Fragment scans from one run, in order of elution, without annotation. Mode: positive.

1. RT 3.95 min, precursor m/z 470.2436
(89.0585 17)|(99.0451 17)|(133.0864 28)|(144.0774 21)|(156.0736 19)|(166.0914 17)|(177.1072 12)|(217.0996 16)|(266.9609 11)|(316.1262 12)|(346.1577 13)|(363.1263 18)|(372.2200 12)|(407.1925 13)|(415.2559 12)|(467.2507 15)|(470.2395 100)

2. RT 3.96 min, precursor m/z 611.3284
(89.0602 2)|(133.0855 2)|(177.1115 1)|(261.1299 1)|(608.3156 14)|(608.8179 9)|(609.3177 4)|(609.8215 1)|(611.3251 100)

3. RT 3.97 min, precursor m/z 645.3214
(89.0598 19)|(131.0713 4)|(133.0856 22)|(155.0719 4)|(177.1112 11)|(217.1033 6)|(243.1243 4)|(261.1323 8)|(287.1497 7)|(305.1561 11)|(331.1741 5)|(349.1847 9)|(393.2106 9)|(437.2354 12)|(438.2393 3)|(481.2620 11)|(507.2904 3)|(525.3067 3)|(611.3240 100)|(611.8282 54)|(612.3271 23)|(612.8357 9)|(619.3049 50)|(619.8082 25)|(620.3080 12)|(620.8121 4)|(621.3101 3)|(622.3170 5)

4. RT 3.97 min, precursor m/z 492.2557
(126.0911 2)|(180.1013 7)|(199.1025 4)|(245.0953 2)|(277.0948 2)|(279.1674 4)|(332.1652 3)|(417.1608 3)|(489.2386 10)|(489.7400 5)|(490.7477 3)|(492.2546 100)

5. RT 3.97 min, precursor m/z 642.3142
(89.0604 20)|(133.0859 35)|(177.1133 10)|(180.1007 5)|(217.1038 12)|(261.1316 11)|(287.1469 5)|(305.1575 13)|(349.1833 10)|(375.1985 5)|(393.2089 16)|(437.2335 11)|(481.2606 7)|(482.2643 4)|(525.2873 7)|(608.3113 5)|(609.3156 5)|(611.3242 100)|(611.8262 47)|(612.3307 14)|(619.3088 52)|(619.8114 44)|(620.3146 12)|(620.8043 4)|(622.3218 7)|(638.8111 6)|(639.3141 4)|(640.3293 5)

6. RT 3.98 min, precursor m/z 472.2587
(120.0810 9)|(148.0634 4)|(199.0895 6)|(219.1460 7)|(229.1534 39)|(328.1617 4)|(384.8259 4)|(396.1747 7)|(428.1932 4)|(452.1446 5)|(469.2489 14)|(470.2416 20)|(470.7412 16)|(472.2566 100)

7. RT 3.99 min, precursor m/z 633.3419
(89.0600 2)|(133.0856 3)|(177.1110 1)|(239.1496 1)|(287.1464 1)|(630.3283 14)|(630.8314 9)|(631.3326 4)|(631.8318 1)|(633.3375 100)

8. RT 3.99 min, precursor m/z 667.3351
(89.0607 13)|(131.0719 3)|(133.0859 19)|(177.1120 8)|(217.1035 8)|(221.1315 3)|(261.1300 9)|(262.1333 4)|(287.1496 4)|(305.1546 17)|(306.1596 4)|(349.1827 14)|(393.2048 6)|(437.2378 10)|(438.2406 5)|(481.2585 9)|(525.2924 5)|(633.3372 100)|(633.8400 65)|(634.3463 21)|(634.8443 4)|(641.3193 53)|(641.8218 25)|(642.3217 22)|(642.8223 3)|(644.3322 4)|(644.8338 3)|(645.3144 4)

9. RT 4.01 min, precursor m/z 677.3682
(89.0597 2)|(133.0854 5)|(155.0710 1)|(157.0872 1)|(177.1098 2)|(180.1037 1)|(221.1378 1)|(239.1481 1)|(261.1329 1)|(287.1454 1)|(305.1566 1)|(349.1827 1)|(375.1954 1)|(437.2312 1)|(463.2561 1)|(481.2619 1)|(656.3471 1)|(656.8456 1)|(666.3686 1)|(674.3574 13)|(674.8568 9)|(675.3581 6)|(675.8544 2)|(677.3640 100)

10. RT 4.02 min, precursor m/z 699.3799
(87.0466 1)|(89.0606 1)|(120.0819 1)|(133.0848 2)|(173.0775 1)|(177.1108 2)|(261.1359 1)|(375.2077 1)|(437.2331 1)|(463.2593 1)|(481.2708 1)|(485.2404 1)|(555.7648 1)|(633.3399 4)|(633.8436 2)|(634.3375 1)|(644.0027 2)|(652.3094 2)|(652.8101 2)|(653.3189 1)|(685.3419 1)|(688.3875 1)|(688.8970 1)|(696.3672 17)|(696.8727 10)|(697.3731 8)|(697.8776 3)|(699.3776 100)

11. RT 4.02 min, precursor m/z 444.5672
(89.0604 26)|(128.0416 25)|(180.1009 23)|(181.1142 27)|(202.0817 24)|(217.0952 32)|(220.0998 31)|(251.1475 27)|(261.1278 44)|(278.1003 24)|(290.9896 24)|(301.1501 40)|(305.1530 24)|(317.1471 43)|(442.8940 100)

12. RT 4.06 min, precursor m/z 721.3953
(89.0605 2)|(133.0849 4)|(155.0703 1)|(177.1101 2)|(261.1305 1)|(283.1766 1)|(305.1627 1)|(309.1930 1)|(331.1772 2)|(349.1810 1)|(393.2123 1)|(419.2258 1)|(481.2679 1)|(525.2821 1)|(527.2939 1)|(569.3128 1)|(592.1906 1)|(655.3509 1)|(655.8516 1)|(674.3182 2)|(675.3096 1)|(685.8379 1)|(710.3982 1)|(718.3817 11)|(718.8843 10)|(719.3819 5)|(719.8795 2)|(721.3901 100)

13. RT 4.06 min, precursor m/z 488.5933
(89.0608 12)|(133.0829 7)|(151.0951 5)|(166.0888 7)|(168.0761 6)|(180.1030 7)|(195.0589 5)|(271.2450 5)|(301.1526 5)|(366.1075 5)|(393.2010 6)|(437.2348 6)|(447.8723 7)|(486.5843 52)|(486.9184 39)|(488.5896 100)

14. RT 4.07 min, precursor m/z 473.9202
(87.0437 14)|(89.0571 12)|(133.0856 22)|(134.0869 9)|(147.1162 12)|(171.0746 9)|(180.1006 16)|(189.0486 9)|(287.1441 9)|(289.1258 9)|(300.1005 9)|(305.1532 9)|(347.1624 10)|(349.1837 8)|(377.6822 8)|(393.2195 16)|(413.1751 9)|(415.1920 10)|(437.2320 12)|(454.1552 9)|(457.2422 12)|(457.5603 11)|(462.8976 9)|(470.2282 8)|(471.9090 100)|(472.2366 65)

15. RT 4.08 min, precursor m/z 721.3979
(89.0601 8)|(113.0578 1)|(133.0855 18)|(155.0715 2)|(175.0955 2)|(177.1112 9)|(221.1424 2)|(239.1463 2)|(243.1251 2)|(265.1635 1)|(287.1485 1)|(305.1567 2)|(327.1988 2)|(349.1784 1)|(371.2263 2)|(375.1996 3)|(393.2086 2)|(415.2509 2)|(419.2345 2)|(459.2744 2)|(700.3646 2)|(710.4033 1)|(710.8995 1)|(718.3810 12)|(718.8840 15)|(719.3835 6)|(719.8743 2)|(721.3895 100)

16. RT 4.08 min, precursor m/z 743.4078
(89.0610 2)|(133.0862 4)|(177.1103 3)|(221.1360 1)|(305.1539 2)|(327.1963 1)|(331.1767 1)|(349.1743 1)|(415.2498 1)|(437.2394 3)|(449.7418 1)|(462.2372 1)|(463.2469 1)|(481.2652 1)|(620.3083 1)|(622.0283 1)|(677.8619 1)|(696.3387 1)|(696.8801 1)|(707.3687 1)|(729.3706 1)|(732.4001 2)|(740.3910 12)|(740.8957 10)|(741.2940 1)|(741.3999 5)|(741.8884 2)|(743.4036 100)

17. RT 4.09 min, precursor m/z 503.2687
(89.0603 13)|(126.0885 7)|(133.0887 14)|(193.0658 5)|(243.1210 7)|(245.1279 5)|(305.1626 5)|(336.1557 7)|(393.2070 6)|(394.2159 6)|(437.2395 6)|(446.2246 5)|(459.2397 7)|(471.8898 7)|(481.2614 11)|(482.2664 8)|(491.9027 6)|(492.2412 5)|(501.2615 77)|(501.5950 21)|(503.2654 100)

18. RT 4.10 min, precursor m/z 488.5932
(87.0433 4)|(133.0857 5)|(134.0906 3)|(137.0629 2)|(168.1015 2)|(173.0769 2)|(177.1101 3)|(180.1010 8)|(195.0632 3)|(199.0975 2)|(207.0542 2)|(217.1045 4)|(277.0966 3)|(297.1165 3)|(305.1557 4)|(347.1124 3)|(349.1785 4)|(393.2144 5)|(418.2180 2)|(419.2210 2)|(437.2332 10)|(470.2172 4)|(470.7717 3)|(477.2280 4)|(481.2658 4)|(486.5829 42)|(486.9214 33)|(488.5880 100)

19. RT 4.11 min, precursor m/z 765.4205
(133.0867 6)|(134.0869 2)|(177.1122 2)|(181.0868 1)|(221.1341 1)|(287.1439 2)|(305.1609 2)|(309.1881 2)|(349.1778 3)|(393.2057 3)|(415.2549 2)|(419.2396 1)|(437.2274 3)|(481.2391 2)|(525.2789 2)|(551.2911 2)|(569.3107 2)|(699.3950 2)|(699.8734 4)|(718.8629 2)|(737.3879 1)|(754.4221 2)|(754.9071 2)|(762.4125 18)|(762.9112 10)|(763.4122 6)|(763.9126 4)|(765.4147 100)

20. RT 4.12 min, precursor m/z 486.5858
(89.0601 27)|(97.0655 6)|(126.0936 7)|(127.0425 6)|(133.0846 29)|(166.0874 10)|(173.0772 8)|(177.1090 9)|(199.0972 7)|(239.1106 9)|(243.1172 8)|(261.1286 11)|(295.1942 7)|(305.1595 11)|(343.1342 7)|(388.0706 7)|(392.1427 8)|(393.2083 12)|(437.2379 16)|(464.2364 7)|(467.2498 9)|(470.2353 7)|(481.2675 32)|(484.3073 9)|(486.5829 100)

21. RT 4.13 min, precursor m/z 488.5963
(89.0605 67)|(111.0433 10)|(126.0902 11)|(133.0824 25)|(138.0627 10)|(155.0690 13)|(177.1131 22)|(180.1065 15)|(205.0133 9)|(217.1039 18)|(229.1538 19)|(243.1231 14)|(261.1284 31)|(268.1068 11)|(349.1833 23)|(366.2052 10)|(390.1903 9)|(391.1875 18)|(393.2039 22)|(405.1636 9)|(406.0949 10)|(437.2315 23)|(438.2415 19)|(481.2596 40)|(482.2641 11)|(486.2647 21)|(486.5834 100)|(486.9196 86)

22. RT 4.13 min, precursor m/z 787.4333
(89.0608 4)|(133.0859 7)|(155.0699 3)|(175.0941 5)|(177.0931 2)|(180.1003 2)|(274.1432 2)|(394.2047 2)|(437.2433 3)|(527.2766 3)|(622.0389 2)|(682.7319 2)|(773.9042 2)|(784.4212 12)|(784.9191 13)|(785.4406 14)|(785.9245 7)|(787.4269 100)

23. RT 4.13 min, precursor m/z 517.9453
(89.0607 11)|(111.0464 4)|(133.0852 14)|(155.0682 7)|(157.0849 4)|(166.0893 6)|(180.1004 8)|(193.0614 4)|(226.0950 5)|(259.1109 5)|(287.1547 6)|(295.1154 4)|(305.1534 12)|(327.1709 4)|(347.1670 4)|(349.1853 7)|(361.1297 4)|(371.1724 5)|(390.2032 4)|(437.2443 7)|(458.8128 4)|(479.1996 4)|(481.2566 7)|(482.2666 7)|(515.2755 4)|(515.9366 27)|(516.2676 32)|(517.9390 100)

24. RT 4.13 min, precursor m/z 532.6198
(89.0610 2)|(177.1113 7)|(217.1027 3)|(349.1808 4)|(375.1263 2)|(393.2114 2)|(437.2274 9)|(438.2369 4)|(469.0758 2)|(481.2535 3)|(482.2628 2)|(488.5854 5)|(489.2578 2)|(499.2295 2)|(499.5757 3)|(501.2415 2)|(501.5654 3)|(516.6047 3)|(525.2861 2)|(529.2837 3)|(530.6106 29)|(530.9446 21)|(532.6155 100)

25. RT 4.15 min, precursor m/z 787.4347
(89.0588 10)|(111.0444 4)|(131.0689 3)|(133.0858 23)|(177.1108 18)|(195.1222 4)|(221.1371 5)|(243.1220 3)|(267.1873 3)|(283.1700 3)|(287.1468 3)|(309.1912 4)|(327.2030 10)|(349.1795 5)|(375.2073 3)|(393.1997 4)|(415.2498 4)|(459.2763 4)|(463.2649 3)|(481.2628 9)|(691.7181 3)|(704.8420 4)|(705.8839 3)|(776.4211 4)|(784.4233 10)|(784.9257 7)|(785.4292 9)|(787.4282 100)

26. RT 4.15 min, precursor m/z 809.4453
(89.0595 7)|(133.0852 13)|(177.1120 10)|(221.1363 5)|(329.1903 4)|(415.2612 5)|(419.2232 7)|(551.2953 4)|(743.4088 4)|(762.3734 6)|(763.3844 5)|(788.4342 4)|(799.4494 6)|(806.4337 11)|(806.9350 15)|(807.4327 7)|(809.4409 100)

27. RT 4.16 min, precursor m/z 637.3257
(343.1647 35)|(344.1725 100)|(345.1750 25)|(346.1747 4)|(468.2502 3)|(469.2564 28)|(470.2611 7)|(471.2603 2)|(510.2266 3)|(512.2385 19)|(513.2415 4)|(637.3236 61)

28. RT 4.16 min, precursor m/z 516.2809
(89.0602 66)|(111.0448 14)|(126.0886 29)|(133.0861 100)|(134.0904 14)|(166.0892 22)|(173.0752 25)|(177.1121 34)|(180.1015 21)|(181.0871 14)|(182.0806 16)|(189.0998 14)|(195.1253 25)|(217.1078 22)|(261.1332 40)|(303.1902 14)|(305.1538 23)|(342.0522 16)|(349.1806 30)|(391.1910 15)|(393.2095 36)|(433.1984 16)|(437.2303 57)|(448.2310 18)|(481.2641 55)|(489.2383 16)|(505.2524 16)|(514.2612 22)

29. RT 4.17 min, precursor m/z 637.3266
(133.0875 2)|(343.1657 32)|(344.1722 100)|(345.1767 19)|(346.1772 3)|(468.2505 3)|(469.2572 23)|(470.2592 7)|(512.2393 15)|(513.2424 5)|(637.3230 36)

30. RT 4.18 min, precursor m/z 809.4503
(87.0423 4)|(133.0858 6)|(177.1116 3)|(283.1764 5)|(289.1688 3)|(309.1888 3)|(393.2195 6)|(415.2447 3)|(419.2167 3)|(447.1996 2)|(579.2349 2)|(624.3026 3)|(666.8494 5)|(745.4134 3)|(806.4313 9)|(806.9442 9)|(807.4371 9)|(807.9382 7)|(809.4431 100)

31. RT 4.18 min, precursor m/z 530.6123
(89.0598 27)|(99.0450 7)|(109.0996 8)|(111.0452 7)|(126.0914 8)|(133.0852 45)|(177.1127 29)|(180.1034 16)|(199.0940 7)|(221.1080 10)|(261.1317 8)|(287.1476 7)|(296.1483 8)|(305.1555 11)|(317.1564 9)|(349.1815 22)|(375.2020 7)|(382.2198 7)|(393.2036 15)|(437.2367 19)|(481.2578 13)|(483.2549 12)|(510.2824 7)|(514.2647 12)|(526.2872 12)|(528.2859 13)|(528.9387 10)|(530.6126 100)

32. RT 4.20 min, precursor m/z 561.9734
(89.0614 17)|(126.0922 5)|(133.0856 23)|(177.1121 5)|(180.0997 4)|(217.0999 5)|(233.0686 4)|(293.1820 4)|(315.1670 6)|(349.1463 5)|(393.2039 4)|(437.2361 15)|(438.2404 4)|(470.5103 4)|(481.2660 5)|(525.2847 7)|(530.5938 6)|(545.9445 6)|(547.3792 4)|(548.2050 5)|(552.6146 6)|(559.1078 4)|(559.2637 6)|(559.3112 8)|(559.6334 4)|(559.9603 38)|(560.2910 23)|(561.9677 100)

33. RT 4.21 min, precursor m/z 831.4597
(89.0588 6)|(133.0859 7)|(177.1114 7)|(210.0862 4)|(211.0898 8)|(217.1081 6)|(221.1432 4)|(227.1171 4)|(239.1468 4)|(243.1185 4)|(252.1282 3)|(327.2054 4)|(471.2309 4)|(718.2576 3)|(788.0063 4)|(828.4431 13)|(828.9472 15)|(829.0295 7)|(829.4557 7)|(829.9498 6)|(831.4559 100)

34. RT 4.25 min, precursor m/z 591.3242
(89.0577 18)|(117.0921 14)|(120.0816 15)|(133.0851 33)|(177.1112 23)|(180.0988 22)|(217.1072 16)|(239.1505 24)|(294.1853 15)|(299.1082 15)|(303.1430 16)|(331.1656 14)|(408.0065 13)|(453.9371 13)|(565.4586 13)|(569.3090 12)|(570.3235 14)|(573.8024 16)|(589.3128 58)|(589.6480 100)

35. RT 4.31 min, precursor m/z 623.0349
(331.9536 6)|(351.9606 5)|(393.9700 15)|(413.9756 7)|(415.9723 10)|(455.9849 14)|(475.9936 16)|(477.9891 33)|(540.0065 81)|(541.0066 11)|(558.0161 30)|(623.0324 100)

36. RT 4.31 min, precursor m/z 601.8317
(89.0622 12)|(126.0915 12)|(133.0844 8)|(138.0913 7)|(177.1136 14)|(215.1395 6)|(229.1537 100)|(230.1579 16)|(305.1569 6)|(306.9163 6)|(358.2135 6)|(360.1960 9)|(470.8745 6)|(487.0703 5)|(525.2907 7)|(569.3143 5)

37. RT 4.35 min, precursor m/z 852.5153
(133.0865 7)|(177.1079 4)|(257.1316 4)|(331.1734 4)|(437.2454 5)|(525.2922 8)|(852.5102 100)

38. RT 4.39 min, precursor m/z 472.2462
(86.0986 6)|(121.0874 5)|(167.0872 4)|(168.0672 7)|(180.1018 100)|(181.1087 6)|(266.0102 5)|(303.1714 13)|(308.2865 6)|(345.1440 8)|(347.1573 17)|(348.1634 4)

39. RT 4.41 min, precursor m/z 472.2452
(122.0578 3)|(124.0769 5)|(134.0971 4)|(168.0651 15)|(180.1011 100)|(181.1039 13)|(185.0826 3)|(303.1683 11)|(305.8907 3)|(311.1866 3)|(341.2353 3)|(345.1421 5)|(347.1598 13)|(348.1632 8)

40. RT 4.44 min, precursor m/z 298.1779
(83.0850 52)|(124.0778 28)|(126.0909 100)|(127.0943 16)|(152.0704 32)|(160.0734 12)|(164.0617 11)|(166.0855 69)|(167.0887 15)|(178.0883 30)|(180.0971 15)|(181.1023 11)|(208.0280 10)|(212.1291 9)|(213.1365 9)|(225.1423 14)|(232.9309 12)|(238.9826 9)|(267.1461 10)|(271.1392 14)|(272.1421 9)|(283.1423 9)|(285.1606 62)|(286.1699 27)

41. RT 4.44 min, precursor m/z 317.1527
(83.0862 46)|(124.0753 10)|(125.0827 8)|(126.0911 100)|(130.9989 8)|(177.1714 9)|(180.1007 8)|(206.0489 12)|(214.9184 9)|(218.0413 14)|(224.0592 29)|(236.0566 21)|(242.0692 20)|(254.0722 19)|(255.1055 11)

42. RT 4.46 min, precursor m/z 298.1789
(83.0859 42)|(84.0898 9)|(124.0748 17)|(126.0917 100)|(127.0917 10)|(134.0967 9)|(152.0696 11)|(166.0870 20)|(178.0855 14)|(180.1038 23)|(198.1151 8)|(199.1224 7)|(212.1291 14)|(213.1386 27)|(225.1366 11)|(226.1447 8)|(270.1326 10)|(271.1385 10)|(272.1504 25)|(274.1528 6)|(285.1588 77)|(286.1654 23)

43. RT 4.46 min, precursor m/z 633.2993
(180.1052 4)|(182.1052 4)|(241.1310 4)|(282.9059 4)|(328.1236 4)|(345.1458 5)|(379.1587 4)|(383.1269 30)|(384.1363 7)|(401.0099 4)|(401.1389 33)|(402.1440 15)|(403.1391 5)|(472.2666 4)|(508.1637 5)|(508.2128 100)|(509.2161 32)|(510.2084 7)|(526.2238 15)|(527.2114 6)|(530.1871 4)|(567.3600 4)|(595.3500 11)|(633.2953 62)

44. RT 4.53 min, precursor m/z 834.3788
(180.1011 100)|(181.0985 5)|(303.1714 7)|(305.1899 19)|(306.1869 7)|(530.1981 28)|(531.1962 15)|(582.9670 5)|(695.2580 5)

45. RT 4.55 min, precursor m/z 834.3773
(180.1016 100)|(181.1071 8)|(182.1086 3)|(305.1844 20)|(306.1901 4)|(405.1114 2)|(530.1974 30)|(531.1982 9)|(532.2008 4)|(832.3448 4)

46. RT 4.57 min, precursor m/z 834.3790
(180.1015 100)|(181.1065 12)|(305.1853 28)|(306.1858 3)|(530.1954 29)|(531.1968 7)

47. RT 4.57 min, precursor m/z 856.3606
(180.1015 17)|(305.1767 5)|(552.1788 100)|(553.1783 47)|(554.1874 8)|(644.0196 5)|(764.1887 4)

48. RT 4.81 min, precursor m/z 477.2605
(91.0249 6)|(285.1952 10)|(320.1553 6)|(345.2103 8)|(380.3298 32)|(382.3467 100)|(383.3517 13)|(398.3489 7)|(400.3694 11)|(401.3679 6)

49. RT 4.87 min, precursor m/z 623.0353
(89.0597 5)|(133.0854 4)|(289.9438 4)|(333.9488 4)|(351.9612 5)|(393.9713 14)|(413.9762 8)|(415.9728 8)|(455.9875 13)|(457.9846 4)|(475.9934 14)|(477.9880 25)|(478.9827 5)|(540.0071 81)|(541.0101 9)|(558.0173 27)|(623.0336 100)

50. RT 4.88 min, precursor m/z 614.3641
(80.0558 6)|(89.0583 4)|(102.0688 15)|(120.0793 6)|(124.0808 15)|(133.0839 17)|(144.0768 6)|(166.0889 11)|(168.1084 5)|(177.1111 17)|(180.1018 100)|(181.1051 17)|(182.0823 4)|(188.1009 8)|(190.1177 8)|(221.1378 8)|(226.9474 5)|(303.1657 14)|(305.1873 5)|(308.1188 4)|(313.1467 5)|(370.6698 4)|(405.0989 5)|(419.3839 4)|(495.3099 5)|(595.3337 4)|(612.3259 5)

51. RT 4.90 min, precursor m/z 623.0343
(269.9402 4)|(331.9538 11)|(351.9590 5)|(393.9694 16)|(413.9766 8)|(415.9726 12)|(455.9877 14)|(457.9809 5)|(475.9921 15)|(477.9893 34)|(478.9879 4)|(540.0057 83)|(541.0103 13)|(558.0176 30)|(559.0234 4)|(623.0312 100)

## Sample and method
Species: Homo sapiens
Mass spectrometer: maXis
Preparation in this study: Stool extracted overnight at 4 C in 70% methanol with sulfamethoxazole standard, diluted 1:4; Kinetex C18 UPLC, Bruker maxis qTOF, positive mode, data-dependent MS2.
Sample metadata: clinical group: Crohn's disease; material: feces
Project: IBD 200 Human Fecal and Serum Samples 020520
